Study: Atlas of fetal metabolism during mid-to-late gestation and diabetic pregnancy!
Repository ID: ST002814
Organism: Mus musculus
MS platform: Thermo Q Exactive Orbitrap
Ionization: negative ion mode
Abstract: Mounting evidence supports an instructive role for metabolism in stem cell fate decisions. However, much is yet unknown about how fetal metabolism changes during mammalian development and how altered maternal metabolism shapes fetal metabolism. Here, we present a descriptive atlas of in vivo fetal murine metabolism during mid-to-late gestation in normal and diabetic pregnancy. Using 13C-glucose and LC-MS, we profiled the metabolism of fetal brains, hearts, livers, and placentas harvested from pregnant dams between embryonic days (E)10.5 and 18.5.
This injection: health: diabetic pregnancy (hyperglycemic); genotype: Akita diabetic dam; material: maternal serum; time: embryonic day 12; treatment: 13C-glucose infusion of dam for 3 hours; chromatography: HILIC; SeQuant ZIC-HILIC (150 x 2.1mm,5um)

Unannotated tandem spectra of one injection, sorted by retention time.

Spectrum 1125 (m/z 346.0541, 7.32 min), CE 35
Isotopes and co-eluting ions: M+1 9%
78.9575;1000 96.9680;339 134.0456;151
138.9784;24 150.9789;47 346.0544;42

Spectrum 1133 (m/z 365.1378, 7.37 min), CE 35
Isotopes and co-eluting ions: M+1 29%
59.0124;471 60.0111;30 60.0156;25
61.0191;616 71.0123;562 72.9916;50
74.0224;542 74.9984;40 85.0280;42
87.0070;22 89.0229;1000 90.0172;27
90.0261;36 91.0294;31 92.0329;931
95.0123;28 101.0228;310 105.0362;273
113.0229;224 118.0397;251 119.0334;291
123.0468;308

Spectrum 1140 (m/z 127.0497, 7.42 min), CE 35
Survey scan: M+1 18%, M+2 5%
58.9923;60 68.9941;58 88.0172;22
88.0388;1000

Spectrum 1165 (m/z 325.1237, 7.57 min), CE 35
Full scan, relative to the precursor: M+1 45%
109.0390;24 125.0340;31 127.0496;190
128.0336;72 145.0602;1000

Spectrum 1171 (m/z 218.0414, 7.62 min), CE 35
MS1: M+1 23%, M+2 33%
55.9655;336 77.9692;365 88.0387;509
89.0226;675 128.0334;1000

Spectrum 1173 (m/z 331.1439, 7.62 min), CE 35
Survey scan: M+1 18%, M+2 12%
125.0339;33 127.0495;189 128.0335;69
145.0601;1000 146.0637;23

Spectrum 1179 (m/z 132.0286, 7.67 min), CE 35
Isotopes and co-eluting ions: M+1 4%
86.0230;41 88.0176;21 88.0388;1000
114.0181;54 132.0285;418

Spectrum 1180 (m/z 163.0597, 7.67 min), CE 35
59.0123;191 71.0122;1000 72.0156;299
73.0190;629 74.0223;287 85.0277;113
86.0312;634 87.0346;636 96.0154;183
97.0189;481 98.0224;182 99.9701;211
105.9568;277 114.0261;268 114.9569;130
115.0295;602 116.0326;172 124.0059;189
141.9806;241 145.9391;319 147.9673;174
160.9752;419

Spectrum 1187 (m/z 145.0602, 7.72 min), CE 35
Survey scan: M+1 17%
58.0282;39 71.0122;53 72.0074;51
72.9915;29 74.0232;105 82.0282;64
84.0438;163 86.0231;64 97.0390;47
98.0229;62 99.0547;50 101.0703;157
102.0547;44 107.0234;55 109.0392;179
125.0340;134 126.0377;33 127.0496;861
128.0337;455 128.0530;82 129.0369;39
145.0602;1000

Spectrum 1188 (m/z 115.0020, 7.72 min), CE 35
56.0208;39 57.0242;66 57.0332;41
58.0365;191 59.0123;51 59.0398;104
68.9941;47 71.0123;821 71.0486;101
85.0234;49 86.0267;130 86.0313;599
87.0347;1000 87.0553;47 88.0380;139
88.8903;36 97.0191;61 115.0028;45

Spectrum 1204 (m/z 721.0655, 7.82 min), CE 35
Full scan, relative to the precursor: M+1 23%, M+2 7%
285.0394;771 301.0337;119 311.0188;228
329.0291;523 384.9858;316 401.0172;243
426.9950;174 430.0439;143 511.0645;675
513.0818;158 525.0806;1000 527.0956;320
539.0592;138 555.0544;345 557.0707;145
571.0848;122 583.0486;172 597.0649;127
601.0602;172 615.0753;232 641.0546;184
659.0654;924

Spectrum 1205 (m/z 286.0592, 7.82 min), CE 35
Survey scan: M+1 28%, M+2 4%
79.9557;65 80.9636;80 124.0058;43
136.0057;30 166.0163;1000

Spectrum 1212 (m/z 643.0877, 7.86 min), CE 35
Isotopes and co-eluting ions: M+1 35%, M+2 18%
227.0513;21 241.0669;59 255.0467;24
267.0464;230 269.0618;385 285.0398;77
291.0822;33 295.0410;230 301.0335;34
311.0184;59 313.0516;1000 329.0289;101
369.0081;61 411.0197;25 441.9999;25
495.0876;77 509.1030;87 523.0831;30
539.0770;23 643.0859;31

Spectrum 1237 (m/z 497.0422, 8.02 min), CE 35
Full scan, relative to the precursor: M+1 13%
74.0232;39 86.0232;86 114.0547;35
129.0652;21 143.0809;144 155.0812;47
157.0967;1000 158.1011;32 201.0865;24
267.0462;28 313.0512;52 337.9890;47
365.0733;69 407.0468;24 409.0635;32

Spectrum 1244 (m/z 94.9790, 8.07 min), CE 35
76.9684;1000 94.9790;543

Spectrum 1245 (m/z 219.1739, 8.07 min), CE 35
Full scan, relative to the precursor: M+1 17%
219.0816;10 219.1389;16 219.1742;1000
219.2200;12 219.2549;12

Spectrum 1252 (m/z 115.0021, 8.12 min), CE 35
53.9617;38 58.0366;41 59.0122;151
59.0396;39 68.9941;53 71.0123;1000
71.0485;114 74.0231;58 86.0312;107
87.0345;151 115.0020;56

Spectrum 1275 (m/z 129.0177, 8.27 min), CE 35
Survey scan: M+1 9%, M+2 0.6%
57.0331;40 59.0123;58 62.9625;32
68.0205;26 69.0240;59 69.0330;27
70.0280;68 71.0124;106 72.0075;26
72.9908;22 75.0070;20 85.0277;69
86.0233;29 87.0069;25 87.0437;272
88.0388;1000 101.0225;23 113.0226;54
113.0342;62 114.0183;141 115.0021;179

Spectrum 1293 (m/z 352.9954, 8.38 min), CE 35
61.0191;77 74.0224;120 86.0230;34
88.0387;44 92.0329;190 105.0361;126
118.0395;60 123.0468;67 151.9681;35
155.0810;74 157.0970;43 211.9515;71
221.0253;40 236.9832;33 254.9948;27
263.0003;1000 265.0327;198 266.9960;33
294.9903;33 309.0209;60 334.9849;38
352.9969;32

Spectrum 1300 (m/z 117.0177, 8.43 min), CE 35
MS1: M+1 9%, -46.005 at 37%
60.9916;99 71.0123;58 72.9681;43
73.0279;1000 74.0312;29 89.0413;32
99.0069;74 117.0177;194

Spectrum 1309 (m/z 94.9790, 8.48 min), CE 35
76.9684;1000 94.9790;483

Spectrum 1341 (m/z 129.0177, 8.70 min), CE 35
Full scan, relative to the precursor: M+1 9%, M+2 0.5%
70.0280;95 71.0125;115 85.0279;207
86.0233;87 87.0434;526 88.0387;1000
113.0228;195 113.0341;137 114.0183;326
115.0022;98

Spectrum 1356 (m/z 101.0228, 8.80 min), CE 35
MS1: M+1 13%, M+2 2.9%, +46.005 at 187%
56.9943;1000 57.0331;43 60.9916;498
71.0121;51 73.0280;48 99.0409;26
101.0228;213

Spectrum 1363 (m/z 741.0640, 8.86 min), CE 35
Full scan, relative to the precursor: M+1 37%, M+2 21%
67.9143;137 80.9786;152 91.8954;135
138.0468;155 194.9462;227 291.0760;151
303.2650;168 313.0512;194 314.0546;228
351.0096;1000 448.9758;415 644.0840;202
653.1030;178

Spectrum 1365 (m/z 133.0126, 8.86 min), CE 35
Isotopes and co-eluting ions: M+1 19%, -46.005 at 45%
59.0123;22 71.0123;423 72.0154;41
72.9915;68 89.0228;89 96.9679;67
115.0021;1000 116.0057;105 133.0125;356

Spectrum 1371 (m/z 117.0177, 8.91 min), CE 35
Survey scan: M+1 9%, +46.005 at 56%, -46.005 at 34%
59.0124;48 60.9916;265 72.0073;61
72.9681;145 73.0279;1000 74.0230;47
74.0313;37 89.0412;35 99.0070;81
117.0176;200

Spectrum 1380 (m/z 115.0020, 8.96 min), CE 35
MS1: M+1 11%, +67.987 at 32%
68.9942;47 71.0123;1000 71.0485;69
72.0155;40 87.0345;30 115.0021;107

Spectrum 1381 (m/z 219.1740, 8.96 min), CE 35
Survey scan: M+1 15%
219.0752;5 219.0978;8 219.1300;13
219.1742;1000 219.2084;12 219.2619;11

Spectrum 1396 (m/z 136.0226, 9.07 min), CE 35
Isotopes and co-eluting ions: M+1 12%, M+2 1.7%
73.0190;225 73.9949;40 74.0223;247
74.9983;51 78.9574;97 91.0296;39
92.0327;33 118.0121;1000 119.0155;62
136.0226;418

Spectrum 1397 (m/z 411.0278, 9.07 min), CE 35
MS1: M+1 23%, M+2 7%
198.0247;20 215.0513;24 227.0512;32
241.0667;120 251.0513;29 255.0469;20
267.0463;433 269.0615;50 285.0564;94
295.0409;310 313.0517;1000

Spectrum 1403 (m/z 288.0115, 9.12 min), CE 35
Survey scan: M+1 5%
86.0231;99 100.0387;163 102.0544;648
112.0024;37 128.0337;32 132.0286;26
144.0287;54 146.0443;364 172.0235;916
190.0341;1000

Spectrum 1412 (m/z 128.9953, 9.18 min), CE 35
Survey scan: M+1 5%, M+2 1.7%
57.0331;52 58.9924;869 67.0009;19
67.0173;49 68.9942;745 79.9556;26
84.9815;21 85.0278;92 111.0072;25
128.9952;1000

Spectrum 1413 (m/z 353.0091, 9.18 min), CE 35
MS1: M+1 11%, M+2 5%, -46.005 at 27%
78.9575;28 92.0329;28 105.0360;22
114.9500;23 156.9348;57 183.9718;39
211.9673;63 236.9016;319 236.9989;26
237.0346;145 254.9121;46 263.0002;93
265.0298;1000 283.0399;23 309.0196;265
353.0102;33

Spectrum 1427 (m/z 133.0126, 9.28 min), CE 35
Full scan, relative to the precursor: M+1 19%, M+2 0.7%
71.0123;441 72.0156;36 72.9915;90
89.0228;60 115.0021;1000 116.0055;103
133.0126;390

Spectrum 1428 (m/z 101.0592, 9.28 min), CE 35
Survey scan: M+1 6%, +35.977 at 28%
56.9943;783 57.0331;23 59.0123;22
60.9916;450 66.9522;16 71.0122;29
73.0277;31 99.0412;37 101.0591;1000

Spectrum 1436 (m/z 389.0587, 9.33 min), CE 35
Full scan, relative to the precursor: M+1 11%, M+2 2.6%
75.0071;68 86.0230;30 88.0388;307
96.9584;42 114.0544;61 131.0807;24
132.0285;51 143.0810;46 157.0966;314
159.1122;775 171.0758;70 185.0916;98
187.0709;107 189.0863;54 201.0864;309
203.1021;137 215.0661;106 229.0813;49
233.0757;23 247.0922;180 273.0717;622
291.0822;1000

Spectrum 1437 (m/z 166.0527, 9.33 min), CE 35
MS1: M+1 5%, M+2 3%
68.9942;196 79.9557;367 80.9635;28
122.0314;24 166.0527;1000

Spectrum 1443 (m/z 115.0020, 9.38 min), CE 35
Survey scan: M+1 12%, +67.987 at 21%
59.0122;29 64.9085;29 68.9942;64
71.0123;1000 71.0486;85 76.0520;22
86.0144;22 92.9352;27 107.0130;28
115.0021;93

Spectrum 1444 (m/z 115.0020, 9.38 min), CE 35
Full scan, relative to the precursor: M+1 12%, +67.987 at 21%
59.0125;135 60.9916;734 65.9384;53
72.9682;200 73.0279;1000 74.0235;69
99.0074;80

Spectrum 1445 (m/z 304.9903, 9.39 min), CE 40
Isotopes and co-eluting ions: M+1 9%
57.0332;192 59.0123;119 71.0124;169
72.9920;102 75.0076;160 85.0280;95
87.0071;795 89.0230;120 101.0230;188
125.1067;782 128.0329;118 129.0182;311
130.0861;281 135.0285;337 137.0347;211
143.0450;199 145.0964;792 147.0288;271
155.1175;111 167.1176;143 187.1071;1000
191.0197;126

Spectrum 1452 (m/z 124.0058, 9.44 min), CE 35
50.9925;138 78.9574;179 79.9558;262
86.0230;247 88.0386;213 88.9635;170
94.0283;476 101.9105;168 114.0543;244
124.0058;1000

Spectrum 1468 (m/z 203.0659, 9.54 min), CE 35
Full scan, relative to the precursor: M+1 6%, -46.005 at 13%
59.0123;23 88.0389;138 113.0702;23
114.0545;29 115.0861;1000 141.0652;98
157.0604;24 159.0759;481 159.1122;70
185.0553;99 203.0659;109

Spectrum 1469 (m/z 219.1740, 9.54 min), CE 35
219.0817;10 219.1320;11 219.1742;1000
219.2202;6 219.2543;11

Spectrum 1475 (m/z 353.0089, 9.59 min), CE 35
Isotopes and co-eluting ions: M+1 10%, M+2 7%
183.9712;34 211.9667;70 236.9993;26
237.0346;129 265.0297;1000 309.0194;288
353.0090;41

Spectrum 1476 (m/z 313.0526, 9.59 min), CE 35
86.0230;77 86.9683;103 114.0544;269
126.0155;339 149.0320;77 154.0469;528
172.0084;153 198.0224;105 211.0683;101
214.0562;133 215.0511;168 221.0404;96
223.0724;101 225.0846;467 227.0515;169
241.0667;944 255.0476;83 267.0461;1000
269.0646;82 285.0567;293 295.0408;270
313.0515;280

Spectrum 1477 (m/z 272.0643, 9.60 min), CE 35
59.9838;169 72.0000;25 73.9485;22
74.0228;25 86.0005;27 86.0231;1000
88.0389;267 100.0388;78 112.0024;155
114.0177;28 114.0544;930 125.0702;83
127.0496;59 132.0284;165 141.0654;90
143.0810;52 148.0296;30 158.0446;172
169.0599;26 180.8677;26 187.0708;701

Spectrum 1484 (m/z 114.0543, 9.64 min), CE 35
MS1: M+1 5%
57.0067;47 59.0122;65 59.9837;72
68.9945;106 71.0122;776 71.0490;61
79.9561;102 86.0234;186 87.0553;57
114.0545;1000

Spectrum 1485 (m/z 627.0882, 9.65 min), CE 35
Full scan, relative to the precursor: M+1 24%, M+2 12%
75.0072;66 88.0387;266 114.0545;49
132.0287;48 157.0966;281 159.1123;750
171.0757;50 185.0913;92 187.0708;93
201.0865;298 203.1023;160 215.0655;100
229.0816;45 247.0921;275 265.0298;528
273.0717;603 281.9962;48 291.0822;1000
309.0195;875 336.0062;84 353.0099;119
367.9958;200

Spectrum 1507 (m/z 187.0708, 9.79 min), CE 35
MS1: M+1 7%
86.0231;27 88.0388;1000 96.9678;23
100.0387;36 132.0286;55 141.0654;23
143.0808;174 187.0710;113

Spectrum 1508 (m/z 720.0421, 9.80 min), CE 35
65.9751;25 146.8118;29 177.9041;32
205.9004;41 206.9069;35 304.9313;131
314.9513;188 318.9459;34 332.9634;307
345.9574;68 346.9418;34 347.9749;52
355.9792;354 359.9744;77 373.9524;216
373.9942;51 375.9698;125 383.9737;154
401.9841;1000 414.9538;88 427.9640;704
705.3661;36

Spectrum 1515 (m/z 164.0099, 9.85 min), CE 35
72.9912;46 75.0070;309 89.9234;51
121.0278;1000 149.0075;55 152.0662;41
164.0099;220

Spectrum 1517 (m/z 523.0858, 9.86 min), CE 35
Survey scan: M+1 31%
95.9507;27 107.0486;24 151.0385;591
187.0055;33 230.9957;1000

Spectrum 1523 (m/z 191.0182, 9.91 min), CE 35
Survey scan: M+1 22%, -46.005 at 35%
57.0332;45 85.0279;310 86.0314;33
87.0072;637 88.0105;26 111.0072;1000
112.0104;86 129.0178;61 191.0185;65

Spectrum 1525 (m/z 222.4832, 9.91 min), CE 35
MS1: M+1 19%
57.3643;599 63.6178;546 72.1742;524
78.3473;590 103.4935;561 142.2626;587
194.7741;628 206.9084;1000

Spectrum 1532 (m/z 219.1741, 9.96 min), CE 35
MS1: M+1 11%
219.0792;9 219.1017;5 219.1742;1000
219.2585;12

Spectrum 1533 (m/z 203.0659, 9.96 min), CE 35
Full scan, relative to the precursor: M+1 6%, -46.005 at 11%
59.0122;30 88.0388;153 114.0544;22
115.0576;20 115.0861;1000 141.0653;98
157.0606;23 159.0759;481 159.1120;89
185.0556;79 203.0660;99

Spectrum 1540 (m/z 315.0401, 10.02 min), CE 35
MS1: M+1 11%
172.0180;16 173.9976;17 199.0290;87
227.0607;71 229.0393;52 243.0648;30
257.0365;11 269.0450;27 271.0506;482
287.0552;10 289.0612;165 315.0402;1000

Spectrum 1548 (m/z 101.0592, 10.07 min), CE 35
56.9943;648 59.0123;15 60.9916;366
70.0961;15 73.0278;37 86.0233;31
88.0388;47 99.0410;28 101.0591;1000

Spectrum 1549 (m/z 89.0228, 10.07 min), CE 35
59.0123;46 60.9916;741 71.0122;30
73.0099;59 74.9894;19 87.0071;29
89.0228;1000

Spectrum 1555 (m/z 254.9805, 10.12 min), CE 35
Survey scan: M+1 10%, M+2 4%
71.0123;62 87.0070;23 96.9585;24
112.9861;22 115.0020;249 175.0231;1000
254.9804;34
